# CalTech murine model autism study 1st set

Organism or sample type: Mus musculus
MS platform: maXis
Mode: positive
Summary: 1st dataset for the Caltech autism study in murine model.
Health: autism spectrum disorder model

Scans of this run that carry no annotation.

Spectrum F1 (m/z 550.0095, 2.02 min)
526.9950 <100.0>
526.5087 <39.4>
527.4976 <18.4>
538.4987 <16.5>
129.1012 <15.8>
454.9535 <14.8>
319.9333 <14.5>
115.9626 <13.5>
515.9887 <12.3>
492.0068 <11.9>
545.9636 <11.9>
370.9961 <11.6>
538.0286 <11.6>
420.7566 <11.3>
323.9202 <10.6>
440.8561 <10.3>
447.8948 <10.3>
529.4757 <10.3>
542.8666 <10.3>
330.9517 <10.0>
311.0258 <9.7>
385.9647 <9.7>
452.0453 <9.7>
538.5500 <9.7>
151.9429 <9.4>
430.4870 <9.4>
441.5004 <9.4>
321.9334 <9.0>

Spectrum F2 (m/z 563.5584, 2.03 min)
136.0628 <100.0>
563.5627 <69.3>
507.9984 <23.2>
560.3188 <21.6>
137.0686 <19.5>
159.0580 <19.1>
561.0580 <15.8>
428.0363 <15.4>
411.0302 <14.9>
525.2656 <14.5>
226.1256 <13.7>
314.0525 <13.3>
405.4202 <12.9>
286.8687 <12.5>
481.9950 <12.5>
530.4852 <12.5>
382.6855 <12.0>
435.1114 <12.0>
185.1637 <11.6>
216.0024 <11.6>
429.2068 <11.6>
437.1381 <11.6>
462.9177 <11.2>
499.2530 <11.2>
129.1011 <10.8>
180.9361 <10.8>
209.0034 <10.8>
221.0687 <10.8>

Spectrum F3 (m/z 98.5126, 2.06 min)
87.0052 <100.0>
96.0108 <55.3>
97.0093 <19.4>

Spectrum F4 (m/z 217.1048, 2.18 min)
217.1034 <100.0>
192.9956 <19.7>
111.9866 <14.9>
173.9841 <14.9>
85.1037 <10.7>
173.9529 <9.9>
173.0320 <9.3>
192.9733 <9.3>
174.9778 <9.0>
86.0600 <8.2>
150.9715 <8.2>
157.0534 <7.9>
202.9737 <7.6>
132.9570 <6.8>
133.1025 <6.5>
84.0432 <6.2>
151.0216 <5.9>
210.9783 <5.1>

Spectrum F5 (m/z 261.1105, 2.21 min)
261.1097 <100.0>
221.0844 <9.9>
256.0965 <9.9>
86.0939 <9.6>
110.1041 <8.2>
140.0049 <8.2>
140.1043 <7.3>
158.9930 <7.3>
220.1424 <6.4>
240.2588 <6.4>
236.9502 <6.1>
237.0036 <6.1>
177.0058 <5.8>
117.0704 <5.6>
173.9923 <5.6>
139.1043 <5.3>
258.8475 <5.0>
209.0454 <4.1>
220.1044 <4.1>

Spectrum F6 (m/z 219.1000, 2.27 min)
219.1028 <100.0>
159.0844 <7.8>
113.0666 <5.0>
143.0858 <4.7>
152.0629 <4.5>
195.0121 <4.5>
190.7900 <4.4>
149.0929 <4.1>
146.9708 <2.9>
131.0866 <2.8>
217.1082 <2.5>

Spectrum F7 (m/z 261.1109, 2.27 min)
219.0993 <100.0>
237.1085 <19.1>
133.0683 <7.6>
232.1131 <6.8>
143.0029 <5.3>
219.0295 <5.1>
117.0660 <4.9>
236.9980 <4.9>
215.0130 <4.7>
220.1086 <4.7>
237.0314 <4.5>
241.0570 <3.7>
177.0086 <3.3>
188.8778 <3.3>
218.0401 <2.9>
259.0903 <2.3>

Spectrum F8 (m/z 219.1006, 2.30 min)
219.0984 <100.0>
202.1135 <14.0>
145.0202 <12.7>
158.9962 <12.3>
164.9944 <11.9>
128.0346 <11.4>
151.9995 <11.4>
131.0049 <11.0>
177.0194 <10.6>
193.0538 <10.6>
98.9739 <9.7>
195.9749 <9.3>
131.0882 <8.9>
178.9855 <8.5>
189.0928 <8.1>
200.9926 <8.1>
201.9996 <8.1>
159.0823 <7.6>
129.0737 <7.2>
131.1592 <5.1>
132.0878 <5.1>
157.0592 <4.7>

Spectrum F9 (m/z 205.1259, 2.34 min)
205.1263 <100.0>
188.0751 <20.3>
122.0567 <19.8>
130.9855 <15.6>
136.0277 <15.2>
163.9742 <13.9>
75.0280 <11.8>
148.0889 <11.8>
154.9745 <11.8>
179.0280 <10.1>
188.1179 <9.7>
153.0454 <7.2>
116.0637 <6.8>
164.9885 <5.1>

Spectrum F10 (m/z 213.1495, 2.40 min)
197.1178 <100.0>
183.1397 <97.9>
131.9482 <79.1>
161.9850 <75.0>
195.1373 <75.0>
130.0881 <72.9>
137.1319 <68.8>
107.0860 <66.7>
150.9720 <64.6>
149.0163 <60.4>
167.9591 <58.3>
196.1309 <58.3>
188.9265 <56.3>
173.9798 <50.0>
108.9152 <47.9>
121.1012 <47.9>
132.9561 <47.9>
133.0865 <45.8>
135.1196 <45.8>
114.9459 <43.7>
123.0832 <43.7>
106.0310 <41.7>
143.9999 <41.7>
133.9749 <39.6>
137.0954 <33.3>
149.9406 <33.3>

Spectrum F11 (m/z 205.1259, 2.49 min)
205.1262 <100.0>
187.1113 <19.8>
127.0947 <10.8>
197.0784 <9.0>
176.0186 <8.7>
116.9872 <7.8>
181.9382 <7.2>
109.0637 <6.3>
172.0855 <5.4>
188.1020 <5.4>
181.0135 <5.1>

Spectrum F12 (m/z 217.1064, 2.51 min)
217.1045 <100.0>
174.9948 <12.1>
191.9925 <8.3>
204.0434 <6.9>
143.9545 <6.3>
115.9600 <6.1>
141.0906 <5.8>
194.9663 <5.8>
139.1141 <5.6>
140.0060 <5.0>
211.0495 <4.8>
160.0710 <4.6>
173.9916 <4.6>
111.9885 <4.4>
192.9813 <4.4>
121.1013 <4.2>
137.0093 <4.2>
143.0900 <4.2>
176.9545 <4.2>
90.9492 <4.0>
131.0881 <3.8>
201.1114 <3.5>
209.9849 <3.1>
178.0747 <2.9>

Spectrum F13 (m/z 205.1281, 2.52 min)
205.1271 <100.0>
145.1012 <15.8>
187.1193 <12.4>
146.1085 <9.9>
84.0450 <7.0>
143.0915 <6.8>
189.0914 <6.8>
121.0315 <6.3>
75.0301 <5.8>
124.0752 <5.6>
163.1102 <5.1>
123.0559 <4.6>
158.9613 <4.6>
165.2088 <4.1>

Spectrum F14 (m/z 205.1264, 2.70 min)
205.1243 <100.0>
187.1110 <20.3>
190.0569 <10.4>
127.9761 <10.2>
98.9838 <9.3>
143.0670 <7.1>
147.1123 <6.8>
116.9717 <6.5>
125.9824 <6.5>
163.1117 <6.5>
145.1091 <6.2>
123.9648 <5.6>
146.9959 <5.6>
164.1148 <5.4>
121.0299 <5.1>
188.1121 <5.1>
117.0675 <4.8>

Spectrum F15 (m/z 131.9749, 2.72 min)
86.0975 <100.0>
113.9654 <16.7>
90.0541 <8.5>

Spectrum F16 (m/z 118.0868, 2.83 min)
118.0858 <100.0>
115.0513 <8.6>

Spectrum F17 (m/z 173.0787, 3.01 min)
173.0784 <100.0>
141.9598 <32.8>
149.9367 <25.4>
160.0482 <25.4>
155.9782 <21.3>
168.9110 <21.3>
113.9522 <20.5>
131.9149 <20.5>
154.9783 <20.5>
132.9541 <16.4>
151.9367 <16.4>
128.9902 <9.0>

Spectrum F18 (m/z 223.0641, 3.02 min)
223.0633 <100.0>
207.0354 <8.3>
209.0079 <8.3>
180.9562 <7.8>
205.2033 <6.0>
208.0368 <5.3>
141.9559 <5.2>
165.0526 <5.2>
191.0099 <4.5>
192.9980 <4.5>
178.1148 <4.3>
100.9899 <4.2>
158.9678 <4.2>
203.0004 <4.2>
137.9659 <4.0>
199.9603 <4.0>
100.0839 <3.8>
124.9908 <3.7>
177.1649 <3.7>
209.0328 <3.7>
163.0973 <3.5>
205.0060 <3.5>
210.0151 <3.5>
191.9987 <3.0>
210.9933 <3.0>
132.9540 <2.3>
200.9789 <2.2>

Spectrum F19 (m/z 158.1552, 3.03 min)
158.1573 <100.0>
115.9634 <21.5>
133.9724 <21.5>
131.0885 <16.5>
116.9682 <13.2>
115.9804 <11.2>
134.0563 <11.2>
116.9914 <10.3>
74.9469 <9.5>
102.9463 <7.4>
129.0719 <7.4>
102.0899 <6.6>
118.8925 <5.0>

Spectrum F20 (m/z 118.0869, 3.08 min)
118.0871 <100.0>
98.0206 <10.5>

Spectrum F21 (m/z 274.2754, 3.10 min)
274.2794 <100.0>
190.9333 <10.4>
145.1044 <10.0>
237.9910 <8.6>
181.0387 <8.0>
262.9480 <7.3>
246.1046 <6.9>
182.9490 <6.2>
209.0224 <6.2>
228.2082 <4.8>

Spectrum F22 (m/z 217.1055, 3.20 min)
217.1047 <100.0>
133.9324 <20.3>
173.9814 <11.3>
196.0653 <11.3>
142.9529 <8.7>
98.9769 <8.3>
175.0947 <8.3>
204.0677 <8.0>
131.0041 <7.7>
135.9230 <7.3>
149.0079 <6.7>
167.0033 <6.7>
134.9540 <6.3>
143.9549 <6.3>
153.9379 <6.0>
165.9729 <4.3>
88.0317 <4.0>

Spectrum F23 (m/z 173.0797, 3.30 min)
173.0787 <100.0>
149.9405 <13.3>
126.0239 <12.8>
131.9354 <12.8>
115.0839 <12.3>

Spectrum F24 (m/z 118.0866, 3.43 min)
118.0855 <100.0>
106.0113 <11.9>

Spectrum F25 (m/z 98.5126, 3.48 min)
97.0105 <100.0>
88.0064 <86.5>
96.0058 <78.4>
90.9491 <48.7>

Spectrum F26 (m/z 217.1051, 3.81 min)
217.1055 <100.0>
176.9491 <11.2>
151.9436 <8.5>
185.0792 <8.5>
157.0931 <8.1>
173.9790 <7.4>
195.1090 <7.0>
198.9006 <7.0>
111.9862 <6.8>
174.9542 <6.8>
146.9967 <6.6>
174.8915 <6.1>
169.9786 <5.7>
177.0595 <4.6>
119.0897 <3.9>
135.9240 <3.7>
193.9995 <3.5>
169.9534 <2.4>

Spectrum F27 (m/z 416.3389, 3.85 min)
416.3405 <100.0>
85.0300 <19.7>
135.0789 <15.1>
145.0439 <14.2>
144.0956 <13.8>
280.8862 <12.1>
238.9840 <11.7>
147.0769 <10.9>
163.1103 <10.0>
272.9547 <10.0>
366.8716 <10.0>
119.0896 <9.6>
209.0348 <9.6>
362.8606 <9.6>
296.1906 <9.2>
345.9634 <9.2>
174.0677 <8.8>
250.8802 <8.4>
357.2628 <8.4>
305.1356 <7.9>
340.1017 <7.9>
344.8669 <7.9>
373.9066 <7.9>
325.0051 <7.5>
326.8550 <7.1>
157.0529 <6.3>
364.8802 <6.3>
295.9705 <5.9>

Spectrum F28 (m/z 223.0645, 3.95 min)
223.0627 <100.0>
182.9671 <15.7>
191.0026 <15.7>
155.9651 <14.5>
204.9984 <14.1>
207.0311 <14.1>
120.9158 <13.2>
121.1032 <12.8>
195.0382 <9.5>
144.9680 <8.7>
149.1206 <8.3>
209.0099 <6.6>
108.0884 <6.2>
141.9526 <6.2>

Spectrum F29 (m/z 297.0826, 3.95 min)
283.0337 <100.0>
266.9986 <84.6>
225.0427 <59.0>
295.1196 <55.1>
265.0222 <51.3>
226.0447 <48.7>
284.0214 <46.1>
189.0273 <43.6>
242.1013 <43.6>
278.0724 <43.6>
239.0567 <41.0>
221.0139 <38.5>
279.9386 <38.5>
152.1713 <37.2>
227.0067 <35.9>
112.0822 <34.6>
172.1118 <34.6>
284.9857 <34.6>
245.9831 <33.3>
282.0524 <33.3>
282.7577 <32.1>
205.8833 <30.8>
267.1817 <30.8>
210.9115 <29.5>
269.8975 <29.5>
279.9171 <29.5>
177.0908 <28.2>
179.1063 <26.9>

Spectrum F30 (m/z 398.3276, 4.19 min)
398.3248 <100.0>
85.0293 <14.2>
332.8873 <2.6>
339.2502 <2.6>
335.9438 <2.2>
377.0096 <2.0>
337.7921 <1.9>
189.0381 <1.8>
259.1011 <1.8>
274.8236 <1.8>
251.8919 <1.7>
302.1825 <1.7>
312.7983 <1.7>
337.2926 <1.7>
375.7769 <1.7>
272.1515 <1.6>
181.1614 <1.4>
212.9970 <1.4>
168.9034 <1.3>
95.0880 <1.2>
340.1046 <1.2>

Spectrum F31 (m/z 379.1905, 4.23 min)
379.1851 <100.0>
323.3009 <10.3>
219.1161 <9.5>
261.0647 <8.3>
304.1817 <8.0>
320.9706 <8.0>
357.0622 <8.0>
217.0845 <6.8>
305.9385 <6.8>
319.8724 <5.8>
113.0581 <5.5>
263.8923 <5.5>
337.2045 <5.3>
354.1024 <5.3>
376.0786 <5.0>
377.1497 <4.5>
332.3100 <4.3>
354.2128 <4.3>
295.1608 <4.0>
340.2102 <4.0>
351.8543 <4.0>
304.9217 <3.8>
235.0354 <3.5>
311.8618 <3.5>
359.2553 <3.0>

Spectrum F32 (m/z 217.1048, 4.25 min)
217.1066 <100.0>
133.9303 <11.3>
116.9902 <10.2>
158.1525 <9.1>
168.0969 <6.5>
192.9690 <6.5>
191.0170 <6.2>
177.9565 <5.8>
191.9682 <5.8>

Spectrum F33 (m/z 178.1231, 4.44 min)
178.1209 <100.0>
119.0497 <45.1>
149.0895 <11.3>
153.9376 <9.5>
155.9751 <8.5>
131.0011 <6.3>
149.0240 <6.0>
149.1482 <4.2>

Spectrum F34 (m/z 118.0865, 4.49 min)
118.0879 <100.0>
117.9594 <13.8>
116.9742 <11.1>
118.0654 <5.6>
117.9779 <5.3>
117.0707 <4.2>

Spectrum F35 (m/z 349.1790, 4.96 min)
349.1816 <100.0>
301.8082 <13.8>
271.8706 <12.1>
152.0950 <11.7>
131.0040 <11.3>
308.9495 <10.5>
313.7834 <10.1>
260.9417 <9.3>
327.1587 <8.9>
266.9576 <8.5>
266.7472 <8.1>
170.9709 <7.7>
269.9638 <7.7>
313.9343 <7.7>
281.9241 <6.1>
296.9148 <6.1>
158.9279 <5.3>
197.8900 <5.3>
344.8562 <4.5>

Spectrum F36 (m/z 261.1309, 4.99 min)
261.1314 <100.0>
195.0159 <12.4>
229.0515 <9.1>
236.9668 <7.1>
243.8704 <7.1>
186.9860 <6.8>
190.9849 <6.8>
241.8609 <6.8>
241.9577 <6.8>
174.9524 <6.6>
219.0997 <6.3>
238.0051 <6.1>
243.1458 <6.1>
160.0847 <5.8>
164.1102 <5.6>
187.9255 <5.6>
241.1396 <5.6>
133.0999 <5.3>
192.9621 <5.3>
259.1134 <5.3>
135.0088 <5.1>
189.0903 <5.1>
177.0690 <4.8>
215.1469 <4.8>
192.8792 <4.6>
221.9665 <4.3>
154.9405 <3.8>
206.9143 <3.8>

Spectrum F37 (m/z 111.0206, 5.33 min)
88.0041 <100.0>
97.0101 <67.6>
100.0147 <49.3>
99.0127 <47.0>
96.0085 <37.5>
109.0181 <36.5>
90.0080 <18.7>
77.9986 <12.3>
106.0141 <12.3>
87.0053 <10.0>

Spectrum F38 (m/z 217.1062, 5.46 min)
217.1052 <100.0>
151.9380 <18.4>
93.0730 <7.9>
177.9623 <6.4>
151.9621 <6.1>
194.9853 <6.1>
179.0512 <5.9>
176.9736 <5.6>
192.9105 <4.6>
156.8881 <4.3>
198.1473 <4.1>

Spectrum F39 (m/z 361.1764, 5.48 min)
361.1782 <100.0>
303.2498 <10.8>
326.8777 <10.1>
106.0885 <9.7>
302.9334 <9.7>
338.1007 <9.7>
252.7952 <9.4>
196.1260 <9.0>
324.1263 <9.0>
288.0469 <8.6>
309.0083 <8.3>
221.0822 <7.9>
236.8801 <7.9>
336.9818 <7.2>
300.7946 <6.8>
359.2014 <6.8>
359.2508 <6.8>
206.0437 <6.5>
341.2816 <6.5>
150.9380 <6.1>
335.8360 <6.1>
307.2140 <5.8>
338.9663 <5.4>
310.9286 <4.7>
309.2874 <4.3>

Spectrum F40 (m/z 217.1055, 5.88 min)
217.1074 <100.0>
109.1009 <12.8>
174.9621 <12.4>
151.9390 <9.0>
153.9308 <8.5>
192.9641 <8.1>
127.9729 <7.3>
133.9303 <6.8>
110.8904 <6.4>
178.0121 <5.1>

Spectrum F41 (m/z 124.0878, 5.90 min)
124.0864 <100.0>
113.9580 <8.8>

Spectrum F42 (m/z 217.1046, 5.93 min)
217.1055 <100.0>
210.9890 <13.5>
187.9809 <12.3>
143.9477 <11.0>
143.0434 <9.4>
174.1099 <8.5>
176.8900 <8.5>
146.9944 <7.9>
169.9901 <7.9>
133.9326 <7.6>
141.0036 <7.2>
192.9984 <7.2>
183.1424 <5.3>

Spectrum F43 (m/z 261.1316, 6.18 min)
261.1314 <100.0>
242.9020 <11.7>
251.0762 <10.2>
147.1143 <8.0>
163.9778 <8.0>
158.9736 <7.7>
254.9105 <7.3>
204.9987 <6.2>
200.0138 <5.1>
130.9998 <4.4>

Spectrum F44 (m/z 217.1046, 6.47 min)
217.1055 <100.0>
170.9588 <13.3>
133.9333 <12.4>
150.9695 <10.4>
193.0025 <9.8>
136.9716 <8.9>
177.0177 <8.6>
194.9614 <7.2>
112.0273 <6.9>
133.9726 <6.6>
144.0668 <5.5>

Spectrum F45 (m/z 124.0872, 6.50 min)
124.0870 <100.0>
107.0598 <7.8>

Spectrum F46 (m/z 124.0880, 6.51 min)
124.0861 <100.0>
115.9655 <16.7>

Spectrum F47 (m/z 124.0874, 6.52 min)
124.0878 <100.0>
115.9633 <8.8>

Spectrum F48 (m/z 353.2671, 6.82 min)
353.2652 <100.0>
313.2905 <11.7>
333.3114 <11.7>
293.3005 <11.4>
331.3008 <11.4>
147.0861 <8.3>
288.9024 <8.3>
351.2711 <8.0>
75.0247 <7.7>
80.9475 <7.1>
145.0188 <7.1>
255.1288 <7.1>
305.8163 <7.1>
149.0188 <6.8>
194.9284 <6.8>
235.8971 <6.8>
331.8271 <6.8>
154.9682 <6.6>
141.9889 <6.0>
279.8785 <5.7>
117.0726 <5.1>
332.3045 <4.8>
231.0482 <3.7>
351.1159 <3.1>

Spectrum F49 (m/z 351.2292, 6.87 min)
351.2258 <100.0>
259.8324 <15.9>
315.2148 <14.2>
168.9939 <12.4>
148.0871 <12.0>
240.9068 <11.6>
349.1801 <11.6>
255.0898 <11.2>
345.0043 <10.3>
208.1081 <9.9>
349.1437 <9.9>
99.9722 <9.4>
121.0641 <8.2>
201.9057 <8.2>
231.1449 <7.3>
255.1602 <7.3>
285.8631 <5.2>

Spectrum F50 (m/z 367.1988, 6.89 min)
365.1368 <100.0>
93.0725 <87.2>
331.2264 <69.2>
365.1779 <66.7>
226.1197 <64.1>
290.8197 <64.1>
331.0385 <64.1>
321.0630 <61.5>
334.8527 <59.0>
229.1478 <56.4>
239.8917 <53.9>
343.0052 <53.9>
287.8270 <46.2>
331.9336 <46.2>
160.8986 <43.6>
308.9055 <41.0>
329.2528 <41.0>
153.0841 <38.5>
304.2091 <38.5>
255.0884 <30.8>

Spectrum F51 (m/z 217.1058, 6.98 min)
217.1046 <100.0>
176.0525 <16.0>
198.9521 <11.9>
141.0015 <9.7>
194.9618 <9.0>
194.9922 <9.0>
176.9428 <8.6>
116.0020 <6.7>
191.0868 <5.6>
161.0411 <4.1>
